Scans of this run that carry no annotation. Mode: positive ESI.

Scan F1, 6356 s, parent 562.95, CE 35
382.9449 9%
402.9674 11%
427.0298 10%
470.4002 22%
471.0433 13%
472.7359 53%
474.7631 19%
483.1823 41%
501.7040 8%
504.2995 13%
505.4705 8%
508.1118 24%
517.2137 55%
519.5238 10%
522.5327 12%
524.6068 8%
525.7556 28%
530.1179 27%
531.8090 49%
532.6902 73%
534.2275 17%
537.1867 47%
539.3029 22%
541.1897 19%
544.2568 33%
547.5801 57%
549.3569 25%
553.9390 100%

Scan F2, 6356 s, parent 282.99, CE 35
176.8237 13%
189.0457 6%
200.8057 9%
207.0317 4%
218.8804 11%
223.0065 27%
234.8726 3%
237.0115 100%
238.9988 21%
241.8951 7%
251.1779 4%
252.8346 5%
254.8363 11%
259.9324 2%
261.8139 4%
264.9489 58%
267.2335 8%
269.3293 7%

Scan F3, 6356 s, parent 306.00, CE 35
186.0938 4%
199.9139 2%
203.9184 4%
209.9928 9%
215.9196 7%
225.9723 6%
227.9265 29%
233.9978 4%
239.9016 46%
241.9452 4%
246.0698 5%
252.8975 3%
255.9679 2%
257.1193 4%
257.8490 11%
259.9530 5%
261.7560 3%
263.0843 2%
264.8997 8%
269.9962 19%
276.2486 6%
276.9420 2%
282.9390 6%
285.8123 4%
288.0248 100%
297.3443 8%
300.3355 3%

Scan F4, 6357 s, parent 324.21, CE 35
185.9675 8%
212.2579 4%
215.9618 2%
228.1541 3%
233.8476 45%
239.1991 3%
239.9118 4%
251.9018 9%
258.0512 6%
264.3063 2%
268.1929 100%
269.9615 19%
287.9742 41%
300.0704 5%
305.9597 16%
310.6857 3%

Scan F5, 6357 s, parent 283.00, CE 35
176.8649 9%
188.9284 5%
200.9565 6%
206.8958 6%
218.9484 12%
223.0421 22%
236.9116 100%
239.0363 14%
241.9291 7%
246.7803 3%
252.7555 5%
254.9377 3%
260.2427 2%
265.0608 55%
266.1696 3%
267.0547 11%
268.1382 5%

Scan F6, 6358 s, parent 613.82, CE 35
268.0213 14%
307.7632 14%
441.9608 16%
465.7003 6%
507.7376 8%
517.2304 21%
523.8597 18%
541.6929 23%
543.7516 13%
549.8253 10%
552.6049 15%
566.9033 14%
567.8325 38%
571.6749 29%
572.5987 40%
573.3865 35%
580.6722 16%
582.7014 13%
588.4400 39%
589.3144 11%
591.4410 79%
592.9589 100%
594.4689 74%
595.2103 27%
601.4875 33%

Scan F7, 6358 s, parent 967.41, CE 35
271.3590 22%
787.4257 75%
934.1368 100%

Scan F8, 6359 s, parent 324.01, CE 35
185.9140 4%
203.8558 2%
212.1791 3%
215.8947 3%
233.9226 39%
239.9736 5%
251.9795 3%
263.9802 4%
268.1872 100%
269.9517 13%
287.9927 49%
306.0534 27%
315.0447 2%

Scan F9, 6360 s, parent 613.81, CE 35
491.9240 14%
497.0028 15%
512.8687 13%
523.9453 68%
524.8016 34%
530.8173 14%
534.4665 13%
539.8956 20%
541.6429 27%
546.3774 52%
549.4306 17%
555.4623 26%
561.5377 18%
566.6357 36%
569.8858 59%
572.3082 24%
577.0778 68%
580.2413 30%
581.5495 50%
583.4761 23%
584.9416 100%
591.7183 69%
593.2877 50%
594.1474 92%
595.8505 13%
598.5352 21%
599.7663 25%
604.2356 80%

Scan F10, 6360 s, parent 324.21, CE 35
185.9128 4%
203.8349 2%
212.1292 2%
215.8224 2%
227.8625 3%
233.9956 45%
239.9861 5%
251.9286 6%
268.1404 100%
269.9103 13%
287.9244 44%
305.9838 27%
315.1511 3%

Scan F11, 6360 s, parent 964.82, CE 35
701.2916 83%
773.4927 58%
844.5938 100%
876.7606 89%
946.3230 30%

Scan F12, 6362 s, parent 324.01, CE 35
185.9475 6%
203.7930 2%
215.9641 3%
227.8715 3%
233.9525 41%
240.0780 5%
252.0210 6%
257.7599 3%
264.0560 2%
268.1161 100%
269.9504 18%
287.9181 46%
306.0009 28%
308.3770 2%

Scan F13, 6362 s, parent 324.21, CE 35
185.8861 3%
227.8432 4%
233.9010 35%
239.9693 7%
252.0343 3%
257.8808 2%
268.1390 100%
269.9381 11%
287.9642 48%
305.9801 20%
315.3605 3%

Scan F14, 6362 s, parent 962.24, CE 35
352.8986 44%
370.8123 23%
472.9888 100%
770.3537 44%
789.9161 28%

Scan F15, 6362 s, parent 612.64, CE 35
448.0006 23%
458.5442 44%
488.6758 21%
514.7219 39%
520.9621 29%
522.6770 52%
523.7951 100%
526.7280 33%
547.9777 65%
552.0724 30%
553.7276 66%
554.9410 32%
556.3087 28%
565.8689 32%
566.4777 16%
569.7145 13%
579.2639 55%
581.3718 69%
589.4684 69%
590.3122 57%
595.5720 19%
601.7798 29%
604.1359 91%

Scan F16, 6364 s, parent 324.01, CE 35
185.8378 4%
203.8079 3%
227.9848 3%
233.8965 35%
239.9380 4%
251.9244 5%
257.9069 4%
268.1415 100%
269.8710 12%
288.0016 49%
305.9026 22%

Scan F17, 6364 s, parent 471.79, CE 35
278.0305 9%
320.1882 12%
339.0808 13%
363.6871 22%
375.1281 17%
383.8927 9%
401.3094 48%
411.9261 50%
415.4078 19%
423.2446 29%
423.9221 48%
425.3200 47%
426.5199 29%
427.8388 19%
431.8172 28%
434.0968 67%
435.2723 11%
444.0601 13%
448.1836 73%
449.4268 11%
452.1095 34%
453.9417 37%
455.1291 17%
456.4352 32%
457.3731 23%
462.6919 100%
463.5339 38%
465.1131 73%

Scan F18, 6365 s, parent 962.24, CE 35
383.7152 100%
601.3434 84%
855.7477 37%

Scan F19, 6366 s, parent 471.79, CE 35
284.2190 6%
356.8882 11%
365.7733 10%
394.1131 5%
411.8610 8%
413.9857 5%
424.3007 13%
426.1443 35%
427.8094 10%
430.4486 13%
431.7191 11%
433.1293 11%
435.3896 8%
442.0941 38%
444.9327 6%
446.3180 13%
448.5119 24%
451.2334 17%
451.9280 17%
452.6513 10%
453.7541 100%
457.4582 14%
458.3786 14%
459.4849 17%
460.5003 15%
462.7450 47%
463.3620 27%
466.4883 6%

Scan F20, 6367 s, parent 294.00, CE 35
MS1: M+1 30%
203.9755 5%
234.0005 13%
240.0440 3%
276.0675 100%
285.0264 5%

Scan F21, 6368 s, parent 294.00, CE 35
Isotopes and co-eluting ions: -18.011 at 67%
203.9552 4%
233.9834 8%
258.0089 3%
265.9300 2%
272.9794 2%
276.0904 100%
277.0957 2%
284.8863 7%

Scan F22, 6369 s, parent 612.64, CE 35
304.3196 7%
488.1301 25%
498.2420 44%
506.7988 34%
521.4413 27%
523.8420 48%
534.2647 26%
547.5868 11%
549.0125 25%
565.8812 6%
566.6255 12%
568.5556 7%
569.7147 26%
571.6464 7%
576.0374 33%
580.8972 24%
603.4579 100%

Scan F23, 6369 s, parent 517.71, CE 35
296.3710 6%
444.2161 29%
457.3500 18%
461.2988 14%
465.1580 57%
465.8304 53%
471.6882 39%
473.4399 19%
474.9279 63%
475.8882 17%
484.8708 32%
489.6962 100%
490.7578 97%
494.2674 62%
495.3878 15%
496.7188 46%
499.8598 96%
503.1435 67%
504.2846 18%
505.6885 48%
508.3211 27%
511.6965 21%

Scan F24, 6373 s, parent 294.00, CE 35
197.8906 4%
203.9673 5%
233.9148 11%
257.9435 3%
265.7115 3%
270.9848 3%
276.0439 100%

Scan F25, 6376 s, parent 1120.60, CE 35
944.3954 100%

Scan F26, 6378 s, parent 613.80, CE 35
303.2153 18%
458.9747 9%
474.6930 30%
506.1066 54%
510.5273 13%
523.8548 11%
524.7803 64%
531.3640 21%
541.3642 26%
542.0627 40%
550.5225 74%
555.9560 18%
568.7687 66%
572.0683 8%
574.0847 32%
577.0377 14%
584.1938 70%
585.4919 99%
589.6114 38%
590.2766 24%
592.1989 45%
598.6992 62%
600.0879 83%
605.1574 66%
607.7807 100%
610.4207 65%

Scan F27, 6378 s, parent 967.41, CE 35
383.6110 100%
569.2053 34%

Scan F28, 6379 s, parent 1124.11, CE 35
658.4926 100%

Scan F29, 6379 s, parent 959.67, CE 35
537.0878 100%

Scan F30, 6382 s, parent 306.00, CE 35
72.9474 18%
169.8644 6%
186.0737 13%
197.2461 4%
203.9044 4%
210.1581 10%
211.9656 12%
215.8079 33%
227.9881 77%
233.9599 3%
239.0103 4%
239.8760 69%
241.8159 8%
244.8165 3%
257.7126 5%
259.9945 12%
261.9754 7%
264.0861 4%
264.8328 13%
270.0388 17%
277.9104 7%
278.8958 12%
285.0909 9%
287.9404 100%
291.1374 3%
292.3160 20%
294.0870 27%
294.8168 6%

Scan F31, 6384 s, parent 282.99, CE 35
177.0613 18%
188.9201 3%
200.9203 10%
205.0135 2%
219.0432 13%
222.9704 30%
234.9478 3%
237.0063 100%
239.0544 10%
242.0198 3%
253.2175 2%
254.8842 5%
265.0310 38%
266.0455 3%
267.0837 7%
268.7270 11%
273.8877 6%
280.8250 3%

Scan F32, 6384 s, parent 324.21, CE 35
234.0240 26%
239.9044 9%
258.0152 6%
268.2193 100%
269.3151 4%
282.7750 5%
288.0553 32%
303.8625 2%
306.0519 21%
310.3247 3%

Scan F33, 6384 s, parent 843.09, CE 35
316.3611 37%
488.4957 48%
518.7072 86%
713.3048 100%
764.7540 22%
797.5595 29%
804.2818 96%

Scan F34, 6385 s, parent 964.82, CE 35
735.1073 27%
803.9243 17%
884.7338 100%
928.3303 10%

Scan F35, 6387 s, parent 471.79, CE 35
410.2391 30%
412.0400 44%
413.8269 3%
421.8612 42%
423.6982 19%
424.9020 15%
426.4035 8%
428.7581 7%
430.9594 50%
434.2827 40%
435.9629 41%
440.3488 5%
442.3802 44%
444.1889 68%
446.9818 30%
448.2489 100%
448.9702 12%
450.9107 50%
452.1699 63%
453.7199 64%
456.8809 35%
457.5468 43%
458.4598 42%
459.1385 17%
459.7440 25%
462.3877 76%
463.4368 41%
465.2665 7%

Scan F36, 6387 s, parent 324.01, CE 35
185.9693 4%
203.8997 3%
215.9637 4%
227.7870 4%
233.9727 33%
239.9013 5%
251.8992 3%
258.0103 5%
268.2076 100%
269.8624 8%
282.9302 3%
287.9649 48%
295.2361 3%
302.2524 2%
304.2750 3%
306.0517 24%
309.7533 2%

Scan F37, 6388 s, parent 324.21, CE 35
185.9417 4%
233.9912 23%
239.9604 3%
251.8393 4%
268.2158 100%
269.9194 8%
288.0382 31%
295.2856 3%
305.9820 15%
315.1992 2%
315.9434 2%

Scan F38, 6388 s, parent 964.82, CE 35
661.9600 100%

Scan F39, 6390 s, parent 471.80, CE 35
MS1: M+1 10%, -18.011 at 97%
383.3443 26%
424.1490 9%
430.9386 36%
435.4226 61%
439.6785 100%
442.4248 40%
449.7430 13%
456.1821 58%
463.4970 27%

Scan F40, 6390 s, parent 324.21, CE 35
185.9452 4%
211.8366 3%
215.7914 2%
228.1133 3%
233.9312 35%
240.0081 7%
252.1092 3%
252.9593 3%
257.7267 2%
268.2512 100%
269.8110 9%
280.8935 3%
287.9277 30%
295.8799 4%
303.8506 3%
306.0161 15%
309.0813 2%

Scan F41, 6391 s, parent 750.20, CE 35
659.6354 46%
660.6245 15%
676.3141 19%
678.7074 17%
685.9356 23%
690.7272 21%
693.6057 18%
713.8074 47%
715.6328 17%
732.3128 35%
736.5008 100%

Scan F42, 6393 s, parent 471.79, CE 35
362.8106 12%
366.3866 6%
369.3021 4%
381.8921 22%
398.6950 12%
407.1166 12%
412.1590 11%
424.0781 13%
434.2599 24%
434.9313 22%
437.1682 35%
443.0418 13%
444.8901 10%
452.0128 46%
453.9646 100%
457.1513 50%
462.0326 20%
463.2038 64%

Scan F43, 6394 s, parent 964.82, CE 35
807.5392 91%
937.5646 100%

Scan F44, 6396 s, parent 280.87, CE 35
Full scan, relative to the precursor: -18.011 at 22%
175.1290 9%
186.8990 3%
193.1427 2%
199.0780 4%
202.9340 3%
221.0555 14%
234.9551 27%
253.2439 9%
256.8311 3%
260.8948 2%
262.8795 100%
265.0934 38%
268.9628 2%

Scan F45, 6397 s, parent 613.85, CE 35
507.8391 31%
515.1882 33%
523.8463 14%
524.9858 11%
541.4114 11%
548.9604 9%
553.9180 19%
567.8518 60%
570.7968 39%
576.1719 19%
589.1364 100%

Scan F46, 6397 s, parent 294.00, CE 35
166.0629 3%
199.9930 4%
203.9504 3%
228.0339 7%
233.9356 5%
257.9260 4%
264.2392 2%
264.9902 4%
275.9872 100%
279.1962 4%

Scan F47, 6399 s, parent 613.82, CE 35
497.7176 38%
523.6147 26%
567.4620 100%
596.1614 51%
601.0157 90%

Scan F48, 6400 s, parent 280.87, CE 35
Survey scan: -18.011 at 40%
220.8169 8%
235.0656 17%
244.2210 3%
253.0562 4%
261.0844 5%
262.9193 100%
265.0182 27%
271.9337 4%
274.9991 4%

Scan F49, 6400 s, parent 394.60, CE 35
287.2578 12%
305.1109 8%
348.0577 14%
348.8537 8%
351.1252 24%
352.9664 4%
357.3853 35%
358.3908 13%
363.8996 6%
365.9223 11%
371.8709 31%
373.8359 100%
376.6780 16%
377.3005 16%
383.3181 4%
385.3076 18%
386.2735 33%

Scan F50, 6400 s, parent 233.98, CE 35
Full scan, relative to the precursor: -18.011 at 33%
174.0100 10%
186.0082 25%
204.0462 14%
215.9228 100%
218.9014 3%

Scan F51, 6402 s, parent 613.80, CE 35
365.8952 7%
524.1164 13%
529.3636 9%
539.7371 12%
541.8298 46%
542.7066 21%
567.9271 7%
577.0735 100%
589.2912 23%
590.2607 38%
591.3658 47%
607.9153 73%

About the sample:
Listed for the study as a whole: food metagenome, blank sample
Instrument: LTQ-FT (Thermo Fisher Scientific)
This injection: organism: food metagenome; food: Honey
Data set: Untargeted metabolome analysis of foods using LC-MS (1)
